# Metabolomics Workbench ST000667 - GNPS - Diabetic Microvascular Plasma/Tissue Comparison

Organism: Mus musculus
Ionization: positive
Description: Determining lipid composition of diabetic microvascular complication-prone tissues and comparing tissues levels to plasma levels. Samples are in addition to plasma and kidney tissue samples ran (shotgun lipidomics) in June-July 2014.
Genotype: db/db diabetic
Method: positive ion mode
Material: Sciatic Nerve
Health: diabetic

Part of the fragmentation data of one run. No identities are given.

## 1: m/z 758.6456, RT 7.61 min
Ion m/z = 596.5953,578.5854,758.6445,589.5527,284.2943,560.5734,312.3266,266.2856,302.3050,740.6351
I(rel) = 100.00,64.40,51.61,8.59,5.89,3.08,2.67,2.13,2.10,2.01

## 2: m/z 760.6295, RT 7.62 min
Ion m/z = 563.5352,598.6010,581.5452,580.5910,313.2734,619.5645,597.5976,184.0742,579.5881,339.2886,578.5830,596.5981,591.5565,284.2982,311.2583,285.3001,590.5582
I(rel) = 100.00,65.71,54.88,46.12,38.00,31.56,24.23,22.95,15.22,12.57,12.48,9.85,6.82,3.49,3.44,2.74,2.32

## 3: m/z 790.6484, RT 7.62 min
Ion m/z = 790.6381,605.5464,184.0738,262.2533,610.5909,264.2688,628.5955,185.0761,612.6016,186.0783,280.2660
I(rel) = 100.00,20.28,14.79,4.21,3.20,2.56,1.43,1.36,0.74,0.73,0.55

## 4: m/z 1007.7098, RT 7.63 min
Ion m/z = 813.6801,1007.7077,184.0736
I(rel) = 100.00,20.62,12.73

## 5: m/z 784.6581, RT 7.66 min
Ion m/z = 622.6089,604.5987,784.6569,766.6337,586.5848,284.2956,579.5411,766.6652
I(rel) = 100.00,80.37,69.87,7.49,4.93,3.23,2.73,2.26

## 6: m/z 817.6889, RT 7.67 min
Ion m/z = 817.6777,184.0732,638.6032,800.6548,620.5939,185.0767,186.0785,187.0826,782.6522,799.6819,815.0602,602.5926
I(rel) = 100.00,15.77,13.39,10.64,6.37,4.66,4.52,1.17,0.76,0.60,0.54,0.52

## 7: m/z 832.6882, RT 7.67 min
Ion m/z = 774.6320,647.5937,772.5043,815.6699,184.0737,647.6238,612.5970,797.6429,630.6247,803.1168,741.1185,635.6199,803.1406
I(rel) = 100.00,43.22,16.36,14.64,12.55,12.28,9.06,6.97,6.67,3.77,3.10,2.87,2.15

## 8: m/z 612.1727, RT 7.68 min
Ion m/z = 576.5068,338.2779,314.2758,313.2725,337.2724,612.1815,357.0724,356.0664,594.5125,340.2958,221.0763,281.0548,577.4516,95.0878,311.2617,577.5245,313.3006,312.2553,81.0731,263.2429,355.0662
I(rel) = 100.00,29.27,22.89,21.68,19.67,17.71,15.03,9.81,9.40,4.62,4.01,3.88,3.70,3.38,3.06,2.78,2.73,2.72,2.60,2.50,2.18

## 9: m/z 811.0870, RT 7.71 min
Ion m/z = 648.6243,630.6138,792.6689,284.2946,612.6053,751.5598
I(rel) = 100.00,72.31,4.36,3.92,3.12,2.33

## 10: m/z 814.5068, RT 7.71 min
Ion m/z = 184.0743,185.0772,796.6684,125.0009,812.0701
I(rel) = 100.00,12.56,4.95,3.71,2.12

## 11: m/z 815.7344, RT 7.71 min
Ion m/z = 184.0742,185.0773,186.0782,797.6761,813.0670,125.0011
I(rel) = 100.00,44.59,16.52,10.69,6.00,3.80

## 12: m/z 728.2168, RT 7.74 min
Ion m/z = 339.2910,337.2687,601.5385,390.2790,587.5433,728.2189
I(rel) = 100.00,38.24,36.47,29.38,28.85,8.03

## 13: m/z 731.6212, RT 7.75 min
Ion m/z = 339.2883,340.2921,590.5550,392.2911,393.2948,463.2993,713.5617,308.3007,462.2955,307.2988,589.5507,294.3145,295.3179,729.2270,265.2510,467.3281,466.3268,572.5461,135.1169,266.2553
I(rel) = 100.00,96.83,63.33,61.38,59.62,9.72,9.23,8.12,8.07,6.74,6.66,4.93,4.50,3.55,3.03,2.96,2.15,2.04,2.03,2.01

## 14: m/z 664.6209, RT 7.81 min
Ion m/z = 646.6084,664.6190,628.5956,264.2685,616.5975,252.2685,282.2771,629.5196
I(rel) = 100.00,23.66,23.00,22.52,10.84,5.55,3.91,2.64

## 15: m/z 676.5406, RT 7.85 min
Ion m/z = 379.2853,599.4981,377.2682,659.5250,381.2998,405.2931,571.4745,407.3041,381.3143,261.2238,571.4494,93.0735
I(rel) = 100.00,57.38,52.24,47.61,45.56,44.49,15.35,14.39,9.75,8.07,5.11,2.75

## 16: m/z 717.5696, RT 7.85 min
Ion m/z = 339.2847,59.0638
I(rel) = 100.00,77.48

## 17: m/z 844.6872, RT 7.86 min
Ion m/z = 809.6644,184.0733,827.6760,659.5945,647.6142,629.6025,185.0764,646.6104,186.0770,665.6253,617.6027,628.6047,631.6211,841.9401,264.2679
I(rel) = 100.00,62.85,51.93,33.77,29.48,24.81,15.13,6.61,4.66,4.29,4.15,4.12,3.40,2.99,2.66

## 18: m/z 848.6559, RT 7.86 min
Ion m/z = 848.6514,790.6833,184.0734,663.6144,789.6891,662.6187,185.0768
I(rel) = 100.00,82.28,17.42,9.57,6.16,2.74,2.31

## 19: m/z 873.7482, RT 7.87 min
Ion m/z = 815.6939,184.0735,873.7462,688.6266
I(rel) = 100.00,15.55,12.18,6.12

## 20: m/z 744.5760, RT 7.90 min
Ion m/z = 744.5845,339.2881,603.5599,406.3051,353.3044,392.2880,629.5573,367.3254,726.5703,462.2946,308.3311,378.2756,307.2929,303.2932,476.3156,355.3288,321.3174,264.2653,97.1023,617.2844
I(rel) = 100.00,39.28,19.84,18.65,10.79,7.75,5.44,4.15,3.26,3.01,2.46,2.23,2.01,1.66,1.53,1.44,1.14,1.14,1.13,0.95

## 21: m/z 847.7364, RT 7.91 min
Ion m/z = 662.6091,789.6770,661.6064,184.0728,668.6377,830.6952,812.6703,650.6313,667.6318,685.6534
I(rel) = 100.00,48.12,12.39,11.36,10.20,8.21,6.84,5.10,3.21,3.07

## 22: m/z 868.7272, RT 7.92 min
Ion m/z = 792.6661,630.6151,184.0737,810.6762,59.0636,612.6046,264.2684,648.6217,865.9240
I(rel) = 100.00,46.19,39.90,28.06,13.14,12.21,11.56,7.46,6.45

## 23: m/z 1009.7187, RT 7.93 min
Ion m/z = 815.6946,1009.7219,184.0728
I(rel) = 100.00,24.12,10.54

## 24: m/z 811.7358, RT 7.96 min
Ion m/z = 793.6669,631.6169,613.6074,264.2679,265.2715,630.6143,649.6271,612.6038,615.6213,601.6064,792.6634,282.2786
I(rel) = 100.00,54.05,20.12,17.08,12.06,12.06,8.62,3.77,3.70,3.22,2.97,2.70

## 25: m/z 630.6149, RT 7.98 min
Ion m/z = 630.6099,264.2675,612.6012,282.2791,252.2673,600.5995
I(rel) = 100.00,46.66,10.20,7.44,3.76,1.68

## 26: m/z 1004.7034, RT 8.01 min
Ion m/z = 1004.7025,792.6662,195.0351,810.6694,630.6151,612.6016,264.2645,648.6205,116.9682,410.2588,648.6432,262.2514
I(rel) = 100.00,43.33,28.96,20.54,14.12,3.12,2.47,1.91,1.88,1.54,1.27,0.97

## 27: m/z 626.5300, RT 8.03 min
Ion m/z = 626.5305,355.2823,353.2675,549.4830,381.2977,521.4481,339.2871,327.2495,577.5144,313.2751,121.0986,219.2149,237.2209,239.2400,609.5170
I(rel) = 100.00,61.28,48.54,28.39,9.28,6.24,4.58,4.12,3.91,3.81,2.35,2.32,2.26,1.26,1.24

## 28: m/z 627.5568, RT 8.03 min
Ion m/z = 356.2882,354.2695,355.2793,550.4901,353.2651,59.0635,625.5495,382.2970,238.2270,610.5038,239.2384,311.2379,549.4719,522.4581,353.1476,328.2583,107.0830,549.4962,227.1780,121.1029,433.0566,384.3186,85.1058,122.1066
I(rel) = 100.00,82.12,72.33,71.03,62.44,24.49,13.02,11.28,8.04,8.04,7.05,6.89,6.87,6.70,3.67,3.54,3.37,3.05,2.94,2.87,2.71,2.55,2.40,2.16

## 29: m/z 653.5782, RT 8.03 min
Ion m/z = 653.5736,59.0634,635.6145,382.3001,576.5076,381.2993,353.2662,354.2706,617.6052,264.2702,548.4714,265.2694,575.4942,636.5303,605.6169,237.2231,634.6108,266.2536
I(rel) = 100.00,31.84,12.27,11.30,9.64,8.59,6.68,6.14,3.81,2.60,2.29,1.93,1.49,1.21,0.74,0.74,0.72,0.70

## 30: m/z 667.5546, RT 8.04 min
Ion m/z = 667.5552,649.6284,59.0630,648.6238,631.6144,531.4511,311.3112,310.3123,293.3026,657.7128,356.3448,650.6360
I(rel) = 100.00,53.66,17.64,7.86,5.62,4.42,2.63,2.63,2.55,1.64,1.61,1.09

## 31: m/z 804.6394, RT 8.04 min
Ion m/z = 787.6777,625.6271,607.6176,184.0728,624.6230,642.6250,623.6109,195.0359,606.6053,185.0781,285.2972,641.6269,746.6074,640.6256,786.6679,284.2970,675.6116,186.0743,619.5531,661.6306,802.0801,606.6259
I(rel) = 100.00,99.50,61.51,44.34,30.04,23.88,11.16,8.58,7.90,6.99,6.04,4.67,3.53,3.52,3.06,2.68,2.58,2.57,2.47,2.30,2.25,2.13

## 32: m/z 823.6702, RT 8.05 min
Ion m/z = 823.6663,764.5783,640.5981,643.6318,764.6093,629.5889,607.6173,631.6254,629.6099,661.6248,264.2682,821.0002,821.0305,524.3868,265.2731,642.6186,252.2634,763.7487,682.5812,378.3794,642.6383,602.5202,439.3867,340.2898,682.5533,643.5977,603.5685,550.4858
I(rel) = 100.00,10.50,9.84,8.60,5.85,4.24,4.24,4.15,4.15,3.40,3.05,2.27,2.27,1.75,1.72,1.68,1.16,1.10,1.04,1.03,1.01,0.97,0.83,0.73,0.69,0.67,0.65,0.62

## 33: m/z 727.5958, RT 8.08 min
Ion m/z = 727.5927,59.0636,195.0354,645.5287,339.2911,625.4979,454.3682,253.0844,341.2960,116.9653,152.9894
I(rel) = 100.00,12.35,9.67,6.32,2.83,2.56,2.18,1.63,1.42,0.83,0.63

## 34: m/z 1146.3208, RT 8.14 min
Ion m/z = 1146.3186,371.0998,355.0671,429.0865,445.1177,1111.2861,503.1051,341.0154,281.0530,1111.2571,667.1552,593.1498,299.0603,519.1350,835.6713,824.1491,577.1172,223.0606,369.1188,650.6360,415.0249,632.6225,1095.2430,371.1833,799.1967,863.6837
I(rel) = 100.00,16.10,13.01,10.41,8.91,8.28,4.74,3.19,3.19,3.17,1.35,1.18,1.07,1.06,0.84,0.84,0.79,0.70,0.67,0.59,0.59,0.59,0.58,0.56,0.55,0.51

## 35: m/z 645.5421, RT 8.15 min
Ion m/z = 645.5370,341.3044,287.2372,269.2252,361.2683,627.5336,203.1781,259.2412,185.1351,199.1445,189.1685,259.2035,362.2723,265.2483,147.1140,171.1190,278.2808,177.1704,627.6122,175.1468,151.1487,119.0853,213.1631,189.1279,187.1478,253.0858,628.5417,67.0566
I(rel) = 100.00,17.48,14.97,7.50,6.13,4.82,4.20,1.95,1.80,1.51,1.38,1.09,0.93,0.93,0.92,0.84,0.77,0.76,0.71,0.71,0.70,0.65,0.62,0.59,0.58,0.57,0.53,0.52

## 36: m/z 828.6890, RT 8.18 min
Ion m/z = 666.6331,828.6853,648.6242,810.6765,630.6139,184.0729,264.2679,618.6196,793.6642,282.2808,632.6276
I(rel) = 100.00,91.06,84.77,46.68,21.01,6.27,6.11,3.22,2.81,2.71,2.02

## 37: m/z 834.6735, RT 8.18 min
Ion m/z = 834.6683,655.6369,817.6876,637.6268,654.6396,632.6318,636.6249,614.6129,805.1217,619.6169,816.6853,776.6330,805.1530,693.6118,443.3453,389.3079,184.0738
I(rel) = 100.00,23.65,19.46,10.14,4.97,2.31,2.02,1.30,1.15,1.09,0.97,0.81,0.79,0.76,0.73,0.58,0.57

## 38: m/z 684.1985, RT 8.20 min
Ion m/z = 684.2001,429.0875,341.0179,355.0669,359.0303,281.0477,400.9902,267.0098,221.0790,207.0297,147.0686,429.1338,489.0661,445.1519,223.0604,221.0927,407.3050,225.0433,149.0410,73.0467
I(rel) = 100.00,31.69,20.87,10.08,8.47,5.73,4.64,4.57,4.57,2.46,2.31,1.80,1.71,1.63,1.44,1.29,1.17,1.14,0.71,0.66

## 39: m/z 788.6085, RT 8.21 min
Ion m/z = 788.6071,647.5894,603.5333,184.0730,626.6266,524.3787
I(rel) = 100.00,73.29,13.50,5.92,2.37,1.70

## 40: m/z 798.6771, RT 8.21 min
Ion m/z = 780.6655,618.6141,798.6741,264.2677,600.6018,636.6243,282.2778,588.6038
I(rel) = 100.00,44.58,37.77,21.83,14.27,6.26,2.49,2.10

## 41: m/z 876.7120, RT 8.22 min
Ion m/z = 818.6572,691.6461,184.0731,690.6407,689.6507
I(rel) = 100.00,38.43,10.27,8.03,2.88

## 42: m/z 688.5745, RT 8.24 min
Ion m/z = 341.3045,671.5589,387.2857,653.5525,313.2527,671.5383,199.1464,337.2703,133.1060,431.0901,97.1006,187.1489
I(rel) = 100.00,64.26,48.60,31.82,21.67,11.48,8.34,5.42,5.11,3.07,2.18,2.02

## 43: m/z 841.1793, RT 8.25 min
Ion m/z = 841.1749,837.6798,815.6934,642.6135,184.0736,778.6181,822.6631,660.6373,699.6288,822.6998,654.6208,678.6558,837.7251,815.7232,661.6121,818.6647,683.5925,86.0982,660.6130,807.6005,781.5834,699.6000
I(rel) = 100.00,60.69,51.51,35.25,31.47,26.61,17.32,16.13,11.77,9.11,8.54,7.45,7.36,6.35,4.90,4.09,3.74,2.65,2.04,1.35,1.33,1.26

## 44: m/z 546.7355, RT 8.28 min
Ion m/z = 529.4622,276.1663,261.1461,252.2722,529.4374,235.1621
I(rel) = 100.00,94.90,28.08,20.70,19.99,6.66

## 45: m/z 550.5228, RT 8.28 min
Ion m/z = 477.4180,421.3558,420.3524,149.0591,476.4160,150.0622,533.4753,167.0697,107.0491,168.0739,108.0536,419.3492,151.0656,475.4150,169.0749,163.1112,164.1134,206.1233,205.1220,207.1274
I(rel) = 100.00,71.78,40.53,33.96,33.40,24.67,20.12,18.33,17.00,12.84,8.74,8.46,6.89,4.52,4.31,3.91,3.68,2.88,2.32,2.24

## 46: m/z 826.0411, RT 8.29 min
Ion m/z = 807.6840,645.6303,262.2511,627.6201,644.6277,263.2549,663.6458,276.2689
I(rel) = 100.00,36.87,13.82,11.58,8.45,8.32,4.93,2.20

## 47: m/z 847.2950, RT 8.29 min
Ion m/z = 811.6793,184.0730,829.6875,649.6279,185.0760,631.6183,812.6815,186.0774,264.2685,830.6915,265.2708,667.6399,648.6273,630.6196,633.6359,619.6139,124.9993,843.9441,661.6064
I(rel) = 100.00,94.43,55.95,28.41,23.30,23.27,7.96,7.77,6.71,4.96,4.71,4.49,4.47,4.37,3.50,3.19,3.18,3.01,2.36

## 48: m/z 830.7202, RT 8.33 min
Ion m/z = 812.6837,650.6329,632.6213,689.6301,795.6840,813.6956,631.6180,264.2686,649.6290,265.2718,633.6326,668.6500,630.6151,648.6237,620.6203,184.0732,811.6783,688.6253,634.6354,661.6070
I(rel) = 100.00,30.76,26.10,22.62,12.71,10.03,8.04,7.80,7.79,7.21,6.85,4.82,4.18,4.10,4.00,3.59,2.66,2.59,2.44,2.13

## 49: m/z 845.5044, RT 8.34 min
Ion m/z = 184.0735,810.6760,185.0766,828.6891,648.6273,630.6160,125.0001,842.9642
I(rel) = 100.00,14.25,11.13,8.38,4.33,3.76,2.70,2.65

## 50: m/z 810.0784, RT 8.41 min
Ion m/z = 661.6073,792.6723,520.4638,264.2663
I(rel) = 100.00,9.55,7.74,6.20

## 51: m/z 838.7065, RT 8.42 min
Ion m/z = 820.6982,838.7058,658.6458,264.2683,640.6350,676.6580,292.2988,642.6517
I(rel) = 100.00,54.10,42.60,17.14,13.16,4.82,2.16,2.10
